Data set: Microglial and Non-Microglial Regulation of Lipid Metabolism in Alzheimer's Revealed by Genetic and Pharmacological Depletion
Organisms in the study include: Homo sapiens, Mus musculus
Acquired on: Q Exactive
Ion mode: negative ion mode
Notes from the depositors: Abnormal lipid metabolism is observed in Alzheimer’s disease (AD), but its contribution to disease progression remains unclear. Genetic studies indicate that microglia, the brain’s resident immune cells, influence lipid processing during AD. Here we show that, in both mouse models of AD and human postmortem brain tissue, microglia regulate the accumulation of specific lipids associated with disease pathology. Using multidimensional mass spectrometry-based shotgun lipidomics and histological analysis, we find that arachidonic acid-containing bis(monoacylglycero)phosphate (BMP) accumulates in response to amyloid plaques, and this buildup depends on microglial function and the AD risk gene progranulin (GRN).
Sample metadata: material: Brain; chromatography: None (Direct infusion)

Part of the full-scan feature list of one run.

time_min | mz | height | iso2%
3.04 | 528.306 | 5.4e4 | -
3.04 | 683.467 | 5.3e4 | -
3.04 | 941.915 | 4.9e4 | -
3.04 | 876.665 | 4.7e4 | -
3.04 | 838.935 | 4.6e4 | -
3.04 | 902.517 | 4.6e4 | -
3.04 | 888.664 | 4.4e4 | -
3.04 | 780.408 | 4.2e4 | -
3.04 | 849.593 | 3.9e4 | -
3.04 | 886.440 | 3.5e4 | -
3.04 | 786.927 | 9.4e4 | -
3.04 | 686.950 | 9.2e4 | -
3.04 | 566.951 | 8.8e4 | -
3.04 | 867.545 | 7.3e4 | -
3.04 | 960.930 | 6.7e4 | -
3.04 | 769.392 | 6.4e4 | -
3.04 | 606.886 | 6.0e4 | -
3.04 | 786.944 | 5.9e4 | -
3.04 | 672.877 | 5.7e4 | -
3.04 | 560.452 | 3.3e4 | -
3.07 | 570.946 | 9.0e4 | -
3.07 | 768.953 | 9.0e4 | -
3.07 | 536.961 | 8.8e4 | -
3.07 | 636.954 | 8.1e4 | -
3.07 | 738.943 | 7.9e4 | -
3.07 | 520.949 | 7.4e4 | -
3.07 | 834.945 | 6.3e4 | -
3.09 | 822.557 | 6.6e4 | -
3.09 | 577.260 | 4.6e4 | -
3.09 | 542.372 | 3.1e4 | -
3.09 | 569.439 | 3.0e4 | -
3.09 | 684.583 | 2.9e4 | -
3.09 | 852.523 | 2.8e4 | -
3.09 | 579.445 | 2.6e4 | -
3.09 | 754.511 | 2.6e4 | -
3.10 | 801.499 | 3.6e4 | -
3.10 | 842.586 | 2.4e4 | -
3.12 | 820.537 | 1.5e4 | -
3.13 | 581.291 | 1.3e4 | -
3.14 | 776.546 | 3.7e4 | -
3.14 | 631.485 | 2.0e4 | -
3.14 | 528.306 | 1.8e4 | -
3.14 | 746.557 | 1.7e4 | -
3.14 | 880.609 | 1.7e4 | -
3.15 | 845.543 | 1.5e4 | -
3.15 | 851.514 | 1.2e4 | -
3.16 | 630.492 | 3.3e4 | -
3.16 | 795.530 | 2.5e4 | -
3.16 | 820.602 | 2.3e4 | -
3.17 | 504.954 | 1.0e5 | -
3.17 | 952.929 | 1.0e5 | -
3.17 | 709.940 | 9.6e4 | -
3.17 | 670.939 | 9.2e4 | -
3.17 | 775.931 | 9.1e4 | -
3.17 | 526.954 | 9.1e4 | -
3.17 | 675.937 | 9.0e4 | -
3.17 | 787.525 | 9.0e4 | -
3.17 | 918.925 | 8.9e4 | -
3.17 | 875.923 | 8.8e4 | -
3.17 | 752.941 | 8.4e4 | -
3.17 | 659.943 | 8.3e4 | -
3.17 | 888.931 | 8.2e4 | -
3.17 | 892.925 | 8.0e4 | -
3.17 | 992.919 | 7.9e4 | -
3.17 | 852.934 | 7.9e4 | -
3.17 | 958.915 | 7.7e4 | -
3.17 | 925.921 | 7.4e4 | -
3.17 | 538.956 | 7.4e4 | -
3.17 | 767.516 | 7.4e4 | -
3.17 | 586.957 | 7.3e4 | -
3.17 | 597.426 | 7.1e4 | -
3.17 | 942.922 | 6.9e4 | -
3.17 | 908.919 | 6.7e4 | -
3.17 | 638.949 | 6.5e4 | -
3.17 | 552.955 | 6.5e4 | -
3.17 | 786.927 | 6.5e4 | -
3.17 | 975.917 | 6.5e4 | -
3.17 | 652.948 | 6.4e4 | -
3.17 | 858.923 | 6.3e4 | -
3.17 | 836.923 | 6.1e4 | -
3.17 | 852.838 | 6.1e4 | -
3.17 | 686.950 | 5.9e4 | -
3.17 | 625.940 | 5.3e4 | -
3.17 | 576.951 | 5.2e4 | -
3.17 | 738.942 | 5.0e4 | -
3.17 | 800.477 | 4.5e4 | -
3.17 | 960.931 | 4.3e4 | -
3.17 | 602.460 | 4.1e4 | -
3.17 | 834.945 | 3.9e4 | -
3.17 | 848.590 | 3.7e4 | -
3.17 | 838.632 | 3.4e4 | -
3.17 | 546.311 | 3.1e4 | -
3.17 | 754.493 | 2.9e4 | -
3.17 | 906.439 | 2.7e4 | -
3.17 | 911.463 | 2.7e4 | -
3.17 | 847.502 | 2.6e4 | -
3.17 | 833.501 | 2.5e4 | -
3.17 | 684.584 | 2.5e4 | -
3.17 | 781.512 | 2.5e4 | -
3.17 | 807.569 | 2.4e4 | -
3.17 | 825.928 | 8.0e4 | -
3.17 | 725.934 | 7.9e4 | -
3.17 | 894.480 | 6.1e4 | -
3.17 | 832.519 | 5.6e4 | -
3.17 | 500.275 | 3.9e4 | -
3.17 | 627.528 | 2.9e4 | -
3.17 | 946.577 | 2.7e4 | -
3.17 | 751.425 | 2.5e4 | -
3.17 | 919.596 | 2.3e4 | -
3.17 | 878.428 | 2.3e4 | -
3.17 | 613.512 | 2.1e4 | -
3.17 | 875.489 | 2.1e4 | -
3.23 | 504.954 | 8.2e4 | -
3.23 | 872.516 | 3.3e4 | -
3.23 | 876.483 | 2.7e4 | -
3.23 | 560.400 | 2.7e4 | -
3.23 | 908.636 | 2.5e4 | -
3.23 | 852.524 | 2.4e4 | -
3.23 | 913.460 | 2.3e4 | -
3.23 | 769.499 | 2.3e4 | -
3.23 | 821.465 | 2.3e4 | -
3.23 | 904.594 | 2.2e4 | -
3.24 | 925.921 | 9.1e4 | -
3.24 | 858.923 | 7.3e4 | -
3.24 | 726.941 | 4.1e4 | -
3.24 | 904.442 | 2.4e4 | -
3.24 | 845.542 | 1.7e4 | -
3.24 | 535.230 | 1.5e4 | -
3.24 | 790.415 | 1.5e4 | -
3.24 | 796.373 | 1.5e4 | -
3.24 | 906.593 | 1.3e4 | -
3.24 | 781.557 | 2.8e4 | -
3.24 | 809.562 | 1.7e4 | -
3.24 | 765.536 | 1.6e4 | -
3.24 | 900.482 | 1.3e4 | -
3.25 | 879.520 | 2.8e4 | -
3.25 | 923.608 | 1.7e4 | -
3.26 | 787.526 | 1.0e5 | -
3.26 | 825.928 | 9.7e4 | -
3.26 | 908.919 | 9.2e4 | -
3.26 | 892.925 | 9.0e4 | -
3.26 | 538.956 | 9.0e4 | -
3.26 | 936.916 | 8.8e4 | -
3.26 | 958.916 | 8.8e4 | -
3.26 | 942.921 | 8.7e4 | -
3.26 | 752.942 | 8.0e4 | -
3.26 | 888.932 | 7.9e4 | -
3.26 | 918.925 | 7.6e4 | -
3.26 | 625.941 | 7.1e4 | -
3.26 | 855.933 | 6.5e4 | -
3.26 | 638.949 | 6.5e4 | -
3.26 | 808.927 | 6.2e4 | -
3.26 | 686.950 | 6.0e4 | -
3.26 | 809.932 | 5.9e4 | -
3.26 | 608.949 | 5.9e4 | -
3.26 | 821.932 | 5.4e4 | -
3.26 | 960.931 | 5.1e4 | -
3.26 | 662.535 | 4.3e4 | -
3.26 | 633.500 | 4.2e4 | -
3.26 | 903.601 | 3.6e4 | -
3.26 | 528.306 | 3.4e4 | -
3.26 | 760.483 | 3.2e4 | -
3.26 | 781.511 | 3.1e4 | -
3.26 | 858.654 | 3.1e4 | -
3.26 | 832.518 | 3.1e4 | -
3.26 | 744.411 | 3.0e4 | -
3.26 | 630.537 | 2.8e4 | -
3.28 | 776.495 | 9.3e3 | -
3.31 | 904.513 | 1.9e4 | -
3.31 | 801.480 | 1.0e4 | -
3.32 | 539.261 | 1.3e4 | -
3.33 | 831.486 | 9.3e3 | -
3.33 | 732.551 | 8.9e3 | -
3.34 | 921.925 | 9.2e4 | -
3.34 | 688.946 | 7.0e4 | -
3.34 | 504.954 | 6.2e4 | -
3.34 | 892.925 | 5.5e4 | -
3.34 | 746.556 | 2.5e4 | -
3.34 | 877.623 | 2.2e4 | -
3.34 | 838.522 | 1.9e4 | -
3.34 | 824.351 | 1.8e4 | -
3.34 | 759.470 | 1.8e4 | -
3.34 | 911.463 | 1.8e4 | -
3.35 | 831.523 | 2.6e4 | -
3.35 | 834.574 | 1.9e4 | -
3.35 | 856.514 | 1.5e4 | -
3.35 | 783.528 | 1.3e4 | -
3.37 | 944.507 | 1.0e4 | -
3.38 | 770.932 | 8.0e4 | -
3.38 | 742.936 | 7.5e4 | -
3.38 | 952.928 | 7.0e4 | -
3.38 | 926.423 | 2.6e4 | -
3.38 | 908.636 | 2.2e4 | -
3.38 | 904.443 | 1.9e4 | -
3.38 | 702.541 | 1.8e4 | -
3.38 | 792.564 | 1.6e4 | -
3.38 | 728.458 | 1.5e4 | -
3.38 | 879.521 | 1.5e4 | -
3.38 | 898.505 | 1.5e4 | -
3.38 | 838.537 | 1.5e4 | -
3.38 | 642.942 | 8.6e4 | -
3.40 | 704.941 | 8.9e4 | -
3.40 | 620.942 | 8.8e4 | -
3.40 | 792.932 | 8.1e4 | -
3.40 | 868.946 | 8.0e4 | -
3.40 | 825.928 | 7.5e4 | -
3.40 | 509.953 | 7.2e4 | -
3.40 | 842.929 | 7.2e4 | -
3.40 | 892.925 | 6.4e4 | -
3.40 | 675.937 | 6.4e4 | -
3.40 | 652.949 | 4.7e4 | -
3.40 | 602.460 | 4.2e4 | -
3.40 | 859.621 | 3.3e4 | -
3.40 | 953.835 | 3.1e4 | -
3.40 | 681.500 | 3.0e4 | -
3.40 | 738.942 | 2.8e4 | -
3.40 | 889.667 | 2.3e4 | -
3.40 | 829.531 | 2.1e4 | -
3.40 | 851.609 | 2.1e4 | -
3.40 | 821.465 | 2.0e4 | -
3.42 | 822.558 | 2.9e4 | -
3.42 | 598.429 | 2.3e4 | -
3.44 | 742.936 | 1.0e5 | -
3.44 | 880.532 | 9.4e4 | -
3.44 | 588.952 | 9.0e4 | -
3.44 | 592.945 | 8.9e4 | -
3.44 | 842.929 | 8.6e4 | -
3.44 | 825.928 | 8.6e4 | -
3.44 | 704.941 | 8.5e4 | -
3.44 | 609.946 | 8.0e4 | -
3.44 | 725.934 | 7.9e4 | -
3.44 | 770.932 | 7.8e4 | -
3.44 | 792.933 | 7.3e4 | -
3.44 | 688.946 | 7.2e4 | -
3.44 | 958.916 | 7.1e4 | -
3.44 | 936.915 | 6.7e4 | -
3.44 | 788.939 | 6.7e4 | -
3.44 | 904.926 | 6.2e4 | -
3.44 | 852.934 | 6.1e4 | -
3.44 | 759.936 | 5.8e4 | -
3.44 | 918.925 | 5.8e4 | -
3.44 | 582.434 | 4.9e4 | -
3.44 | 603.473 | 4.4e4 | -
3.44 | 888.932 | 4.3e4 | -
3.44 | 737.532 | 3.9e4 | -
3.44 | 633.500 | 3.2e4 | -
3.44 | 881.514 | 3.0e4 | -
3.44 | 888.663 | 2.9e4 | -
3.44 | 853.529 | 2.6e4 | -
3.44 | 906.592 | 2.6e4 | -
3.44 | 510.377 | 2.5e4 | -
3.44 | 780.408 | 2.5e4 | -
3.44 | 859.519 | 2.4e4 | -
3.44 | 776.476 | 2.4e4 | -
3.44 | 758.565 | 2.1e4 | -
3.44 | 904.594 | 2.0e4 | -
3.45 | 785.504 | 7.1e4 | -
3.45 | 952.928 | 6.4e4 | -
3.45 | 683.467 | 4.9e4 | -
3.45 | 583.428 | 4.6e4 | -
3.45 | 844.602 | 4.2e4 | -
3.45 | 741.500 | 3.0e4 | -
3.45 | 684.583 | 2.9e4 | -
3.45 | 847.501 | 2.8e4 | -
3.45 | 832.517 | 2.5e4 | -
3.45 | 832.540 | 2.4e4 | -
3.45 | 842.586 | 2.4e4 | -
3.45 | 850.567 | 2.2e4 | -
3.45 | 824.351 | 2.2e4 | -
3.45 | 824.471 | 1.7e4 | -
3.46 | 781.512 | 1.9e4 | -
3.46 | 807.569 | 1.1e4 | -
3.49 | 751.424 | 3.0e4 | -
3.49 | 581.291 | 2.3e4 | -
3.49 | 919.596 | 2.3e4 | -
3.49 | 879.521 | 2.1e4 | -
3.49 | 765.536 | 2.1e4 | -
3.49 | 702.541 | 2.1e4 | -
3.49 | 904.441 | 2.0e4 | -
3.49 | 848.562 | 1.9e4 | -
3.49 | 877.528 | 1.8e4 | -
3.49 | 852.523 | 1.7e4 | -
3.51 | 877.668 | 1.7e4 | -
3.52 | 630.537 | 2.0e4 | -
3.52 | 730.562 | 1.8e4 | -
3.52 | 814.512 | 1.6e4 | -
3.52 | 754.494 | 3.1e4 | -
3.52 | 872.516 | 3.0e4 | -
3.52 | 621.285 | 2.9e4 | -
3.52 | 718.523 | 2.8e4 | -
3.52 | 560.400 | 2.7e4 | -
3.52 | 871.558 | 2.2e4 | -
3.52 | 524.296 | 1.9e4 | -
3.53 | 542.371 | 2.1e4 | -
3.53 | 844.484 | 1.5e4 | -
3.55 | 725.934 | 1.0e5 | -
3.55 | 526.954 | 1.0e5 | -
3.55 | 504.954 | 1.0e5 | -
3.55 | 775.931 | 9.9e4 | -
3.55 | 792.933 | 9.9e4 | -
3.55 | 770.932 | 9.8e4 | -
3.55 | 936.916 | 9.8e4 | -
3.55 | 868.946 | 9.7e4 | -
3.55 | 904.926 | 9.2e4 | -
3.55 | 709.940 | 9.0e4 | -
3.55 | 892.925 | 9.0e4 | -
3.55 | 925.921 | 8.5e4 | -
3.55 | 509.373 | 8.5e4 | -
3.55 | 586.957 | 8.4e4 | -
3.55 | 538.956 | 8.4e4 | -
3.55 | 652.949 | 8.3e4 | -
3.55 | 875.924 | 8.1e4 | -
3.55 | 743.538 | 7.9e4 | -
3.55 | 752.942 | 7.9e4 | -
3.55 | 908.919 | 7.8e4 | -
3.55 | 942.921 | 7.7e4 | -
3.55 | 670.939 | 7.7e4 | -
3.55 | 958.915 | 7.6e4 | -
3.55 | 739.506 | 7.1e4 | -
3.55 | 626.947 | 7.0e4 | -
3.55 | 918.925 | 7.0e4 | -
3.55 | 530.298 | 6.9e4 | -
3.55 | 576.951 | 6.9e4 | -
3.55 | 597.425 | 6.7e4 | -
3.55 | 992.919 | 6.5e4 | -
3.55 | 975.917 | 6.4e4 | -
3.55 | 819.488 | 6.3e4 | -
3.55 | 820.849 | 5.9e4 | -
3.55 | 786.847 | 5.9e4 | -
3.55 | 638.949 | 5.8e4 | -
3.55 | 854.515 | 5.5e4 | -
3.55 | 960.930 | 5.2e4 | -
3.55 | 823.559 | 4.7e4 | -
3.55 | 686.950 | 4.6e4 | -
3.55 | 738.942 | 4.5e4 | -
3.55 | 800.477 | 4.5e4 | -
3.55 | 818.933 | 4.5e4 | -
3.55 | 768.512 | 4.4e4 | -
3.55 | 662.535 | 4.4e4 | -
3.55 | 836.922 | 4.4e4 | -
3.55 | 629.544 | 4.2e4 | -
3.55 | 608.949 | 4.2e4 | -
3.55 | 753.499 | 4.1e4 | -
3.55 | 786.943 | 4.1e4 | -
3.55 | 850.566 | 4.0e4 | -
3.55 | 860.937 | 3.7e4 | -
3.55 | 863.561 | 3.6e4 | -
3.55 | 747.431 | 3.6e4 | -
3.55 | 853.529 | 3.4e4 | -
3.55 | 668.960 | 3.3e4 | -
3.55 | 834.575 | 3.2e4 | -
3.55 | 880.607 | 3.2e4 | -
3.55 | 850.518 | 3.1e4 | -
3.55 | 709.453 | 3.0e4 | -
3.55 | 726.453 | 3.0e4 | -
3.55 | 851.492 | 2.9e4 | -
3.55 | 746.556 | 2.8e4 | -
3.55 | 689.482 | 2.8e4 | -
3.55 | 631.485 | 2.8e4 | -
3.55 | 579.445 | 2.8e4 | -
3.56 | 876.665 | 3.4e4 | -
3.56 | 903.601 | 2.7e4 | -
3.56 | 753.559 | 1.7e4 | -
3.56 | 792.564 | 1.7e4 | -
3.59 | 824.526 | 1.4e4 | -
3.60 | 597.426 | 7.3e4 | -
3.62 | 895.577 | 2.8e4 | -
3.62 | 535.230 | 2.0e4 | -
3.62 | 834.945 | 1.6e4 | -
3.62 | 845.542 | 1.4e4 | -
3.62 | 755.940 | 1.4e4 | -
3.62 | 579.256 | 1.3e4 | -
3.63 | 832.518 | 2.9e4 | -
3.63 | 801.480 | 1.8e4 | -
3.63 | 780.408 | 1.7e4 | -
3.64 | 923.608 | 2.0e4 | -
3.64 | 826.347 | 1.7e4 | -
3.64 | 920.588 | 1.6e4 | -
3.64 | 872.634 | 1.5e4 | -
3.64 | 885.447 | 1.5e4 | -
3.65 | 718.534 | 1.9e4 | -
3.65 | 806.500 | 1.6e4 | -
3.65 | 790.415 | 1.4e4 | -
3.65 | 984.081 | 1.4e4 | -
3.65 | 785.486 | 1.1e4 | -
3.66 | 879.521 | 2.1e4 | -
3.66 | 913.460 | 1.6e4 | -
3.66 | 832.540 | 1.3e4 | -
3.66 | 890.680 | 1.1e4 | -
3.70 | 884.443 | 3.1e4 | -
3.70 | 919.596 | 2.1e4 | -
3.70 | 572.478 | 2.0e4 | -
3.70 | 681.500 | 1.7e4 | -
3.70 | 880.424 | 1.6e4 | -
3.71 | 527.347 | 3.9e4 | -
3.71 | 627.528 | 3.5e4 | -
3.71 | 833.642 | 3.2e4 | -
3.71 | 833.502 | 2.8e4 | -
3.71 | 702.541 | 2.7e4 | -
3.71 | 728.458 | 2.4e4 | -
